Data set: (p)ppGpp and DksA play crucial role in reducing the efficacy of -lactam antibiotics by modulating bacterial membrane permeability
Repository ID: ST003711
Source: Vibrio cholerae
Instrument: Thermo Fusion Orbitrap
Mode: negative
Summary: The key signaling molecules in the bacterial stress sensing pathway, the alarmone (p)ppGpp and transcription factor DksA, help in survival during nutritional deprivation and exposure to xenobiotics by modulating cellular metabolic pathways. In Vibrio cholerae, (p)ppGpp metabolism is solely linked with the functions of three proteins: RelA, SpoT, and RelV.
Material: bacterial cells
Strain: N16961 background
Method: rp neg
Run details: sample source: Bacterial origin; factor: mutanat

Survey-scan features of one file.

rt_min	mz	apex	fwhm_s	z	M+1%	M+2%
4.00	146.9320	3.6e3	18	-	-	-
4.03	116.0351	2.9e4	158	-	-	-
4.03	164.8360	2.0e4	175	-	-	-
4.03	146.9233	1.9e4	90	-	-	-
4.03	465.5420	1.2e4	18	-	-	-
4.03	575.5997	9.4e3	11	-	-	-
4.03	922.1393	8.6e3	21	-	-	-
4.03	953.0690	4.2e3	11	-	-	-
4.03	944.1215	3.8e3	12	-	-	-
4.03	165.8943	3.0e3	12	-	-	-
4.03	248.8871	2.9e3	18	-	-	-
4.03	161.8756	2.9e3	16	-	-	-
4.06	478.1139	1.6e4	12	1	27	-
4.06	467.0912	1.2e4	7	-	-	-
4.06	332.1466	1.1e4	5	-	-	-
4.06	614.6521	1.0e4	9	-	-	-
4.06	449.5755	7.3e3	23	-	-	-
4.06	174.8283	4.0e3	9	-	-	-
4.06	182.9000	3.4e3	18	-	-	-
4.06	261.8133	3.4e3	21	-	-	-
4.06	228.9048	3.3e3	11	-	-	-
4.09	203.0561	2.6e4	7	-	-	-
4.09	421.8837	7.7e3	23	-	-	-
4.09	311.9437	5.4e3	14	-	-	-
4.09	193.9519	3.7e3	16	-	-	-
4.09	228.9634	3.4e3	28	-	-	-
4.12	96.9694	3.3e4	87	-	-	-
4.12	502.6319	2.8e4	7	2	47	-
4.12	466.0871	2.0e4	7	-	-	-
4.12	136.8629	7.6e3	16	-	-	-
4.12	507.8759	5.5e3	32	-	-	-
4.12	94.9948	4.7e3	42	-	-	-
4.12	234.8558	4.6e3	12	-	-	-
4.12	246.8646	4.2e3	23	-	-	-
4.12	134.9878	3.9e3	19	-	-	-
4.12	155.0712	3.8e3	73	-	-	-
4.12	215.9218	3.4e3	14	-	-	-
4.12	263.8557	3.3e3	16	-	-	-
4.12	148.9389	3.3e3	12	-	-	-
4.15	91.0114	1.1e4	32	-	-	-
4.15	439.8886	8.3e3	120	-	-	-
4.15	91.2348	5.8e3	21	-	-	-
4.15	365.8492	4.2e3	25	-	-	-
4.15	174.8286	4.1e3	42	-	-	-
4.15	143.1076	3.8e3	14	-	-	-
4.15	269.8380	3.4e3	25	-	-	-
4.15	138.9067	3.1e3	11	-	-	-
4.15	199.8495	2.4e3	12	-	-	-
4.18	83.0500	1.3e4	9	-	-	-
4.18	456.8790	4.2e3	11	-	-	-
4.18	384.8623	4.1e3	18	-	-	-
4.18	153.8999	4.0e3	23	-	-	-
4.18	462.8788	3.5e3	16	-	-	-
4.21	531.8837	4.4e3	12	-	-	-
4.21	142.9750	4.1e3	32	-	-	-
4.21	537.9007	3.8e3	14	-	-	-
4.21	365.8890	3.1e3	18	-	-	-
4.21	182.9193	2.9e3	12	-	-	-
4.24	599.6471	1.3e4	16	-	-	-
4.24	552.0363	8.6e3	7	-	-	-
4.24	271.8350	3.1e3	12	-	-	-
4.24	127.0011	2.6e3	12	-	-	-
4.27	122.0372	1.8e4	5	-	-	-
4.27	442.0527	1.4e4	12	-	-	-
4.27	511.8530	5.2e3	18	-	-	-
4.27	330.8995	3.9e3	28	-	-	-
4.27	459.8845	3.8e3	16	-	-	-
4.27	479.8690	3.3e3	14	-	-	-
4.27	283.9134	3.2e3	14	-	-	-
4.30	317.8305	1.6e4	57	-	-	-
4.33	633.1103	3.1e4	12	-	-	-
4.33	628.6368	2.9e4	7	2	49	-
4.33	315.8335	1.8e4	117	-	-	-
4.33	607.6430	1.7e4	9	2	52	-
4.33	621.1224	1.6e4	9	-	-	-
4.33	649.1435	1.1e4	16	-	-	-
4.33	644.6484	9.5e3	7	-	-	-
4.33	665.1105	8.3e3	7	-	-	-
4.33	639.6277	8.2e3	5	-	-	-
4.33	190.0179	6.6e3	19	-	-	-
4.33	598.1705	5.8e3	12	-	-	-
4.33	222.8300	3.3e3	25	-	-	-
4.33	288.9367	3.0e3	14	-	-	-
4.36	511.7925	3.8e3	74	-	-	-
4.39	316.1516	2.9e4	7	-	-	-
4.39	242.0671	1.9e4	5	-	-	-
4.39	671.1487	1.2e4	11	-	-	-
4.39	595.1596	7.8e3	14	-	-	-
4.39	162.9398	4.0e3	41	-	-	-
4.39	188.8614	3.7e3	14	-	-	-
4.39	92.0097	2.5e3	16	-	-	-
4.42	141.0192	4.4e3	23	-	-	-
4.42	426.0226	2.9e3	7	-	-	-
4.45	573.6689	3.3e4	5	-	-	-
4.45	165.0321	1.2e4	12	-	-	-
4.45	136.8629	5.4e3	9	-	-	-
4.45	565.0478	3.5e3	12	-	-	-
4.45	244.9855	3.3e3	16	-	-	-
4.48	346.1621	1.8e4	12	-	-	-
4.48	91.2349	8.0e3	16	-	-	-
4.48	468.0542	7.6e3	7	-	-	-
4.48	193.0354	5.0e3	121	-	-	-
4.48	172.9578	3.0e3	21	-	-	-
4.51	610.6298	1.7e4	16	2	57	-
4.51	143.0348	1.0e4	259	-	-	-
4.51	90.7729	7.9e3	14	-	-	-
4.51	118.9924	5.4e3	39	-	-	-
4.51	199.0976	4.1e3	69	-	-	-
4.54	365.8493	4.2e3	34	-	-	-
4.54	179.9811	4.1e3	58	-	-	-
4.57	470.5633	2.3e4	7	-	-	-
4.57	409.0064	2.1e4	27	2	27	-
4.57	286.1775	7.4e3	11	-	-	-
4.57	136.8627	6.8e3	9	-	-	-
4.57	440.0884	4.2e3	14	-	-	-
4.57	135.0311	4.1e3	16	-	-	-
4.59	392.8685	7.6e3	184	-	-	-
4.59	263.9555	5.9e3	85	-	-	-
4.59	444.4674	5.5e3	11	-	-	-
4.59	191.9313	4.7e3	76	-	-	-
4.59	146.0457	4.0e3	21	-	-	-
4.59	357.8730	3.7e3	28	-	-	-
4.59	393.8939	3.4e3	34	-	-	-
4.59	360.8577	2.9e3	21	-	-	-
4.62	208.9365	9.4e3	51	-	-	-
4.62	179.0350	8.8e3	16	-	-	-
4.62	222.9500	5.0e3	11	-	-	-
4.62	124.0402	5.0e3	207	-	-	-
4.62	450.1190	4.6e3	9	-	-	-
4.62	303.8962	4.4e3	30	-	-	-
4.62	344.9115	4.1e3	19	-	-	-
4.62	148.9389	4.0e3	58	-	-	-
4.62	68.9955	3.9e3	25	-	-	-
4.62	90.9528	3.1e3	12	-	-	-
4.65	436.8775	4.5e3	11	-	-	-
4.65	475.8375	3.8e3	57	-	-	-
4.65	334.8802	3.3e3	16	-	-	-
4.65	430.9284	3.3e3	12	-	-	-
4.68	602.6716	2.6e4	7	-	-	-
4.68	192.9288	2.4e4	58	-	-	-
4.68	235.9088	5.0e3	21	-	-	-
4.68	438.8740	4.5e3	25	-	-	-
4.68	306.9243	4.2e3	37	-	-	-
4.68	385.8680	3.6e3	9	-	-	-
4.68	136.8918	3.4e3	23	-	-	-
4.68	168.9489	3.0e3	12	-	-	-
4.71	91.0144	1.7e4	71	-	-	-
4.71	146.9877	4.0e3	21	-	-	-
4.71	196.9439	3.8e3	23	-	-	-
4.71	214.9534	3.6e3	11	-	-	-
4.71	145.9416	3.6e3	41	-	-	-
4.74	112.0402	4.1e3	37	-	-	-
4.74	186.9294	4.0e3	44	-	-	-
4.74	456.8789	3.9e3	18	-	-	-
4.74	492.8058	3.7e3	11	-	-	-
4.74	412.8990	3.5e3	9	-	-	-
4.77	258.1462	1.3e4	7	-	-	-
4.77	327.1176	1.1e4	11	-	-	-
4.77	587.9962	7.7e3	12	-	-	-
4.77	149.0242	5.4e3	179	-	-	-
4.77	204.9246	4.5e3	35	-	-	-
4.77	400.9096	4.2e3	57	-	-	-
4.77	349.0995	4.1e3	12	-	-	-
4.77	403.8787	4.0e3	76	-	-	-
4.77	433.8368	4.0e3	58	-	-	-
4.77	173.1183	3.9e3	37	-	-	-
4.77	324.9427	3.8e3	60	-	-	-
4.77	334.9975	3.7e3	25	-	-	-
4.77	199.8869	3.4e3	32	-	-	-
4.77	417.8999	3.2e3	21	-	-	-
4.77	220.8454	3.2e3	16	-	-	-
4.80	561.5405	2.7e4	16	2	43	-
4.80	449.0606	5.4e3	14	-	-	-
4.80	528.8435	3.7e3	37	-	-	-
4.80	234.9119	3.5e3	23	-	-	-
4.80	387.8761	3.4e3	28	-	-	-
4.80	146.9440	3.3e3	34	-	-	-
4.83	100.9334	3.0e4	106	-	-	-
4.83	187.0612	6.1e3	51	-	-	-
4.83	488.8286	4.4e3	32	-	-	-
4.83	244.9856	4.1e3	44	-	-	-
4.83	211.9146	3.3e3	28	-	-	-
4.86	472.1034	2.6e4	9	-	-	-
4.86	245.1144	1.2e4	7	-	-	-
4.86	531.8836	5.7e3	27	-	-	-
4.86	288.9367	5.4e3	11	-	-	-
4.86	85.0293	3.9e3	11	-	-	-
4.86	257.9548	3.7e3	14	-	-	-
4.86	605.8884	3.7e3	19	-	-	-
4.89	136.8629	1.1e4	19	-	-	-
4.89	197.8522	7.0e3	122	-	-	-
4.89	114.9897	6.9e3	67	-	-	-
4.89	376.9037	3.4e3	19	-	-	-
4.89	128.8779	2.8e3	18	-	-	-
4.92	644.2423	2.5e4	5	-	-	-
4.92	91.0143	1.8e4	18	-	-	-
4.92	168.8362	1.6e4	39	-	-	-
4.92	211.9181	8.3e3	66	-	-	-
4.92	113.0002	3.2e3	32	-	-	-
4.95	495.1015	2.2e4	5	-	-	-
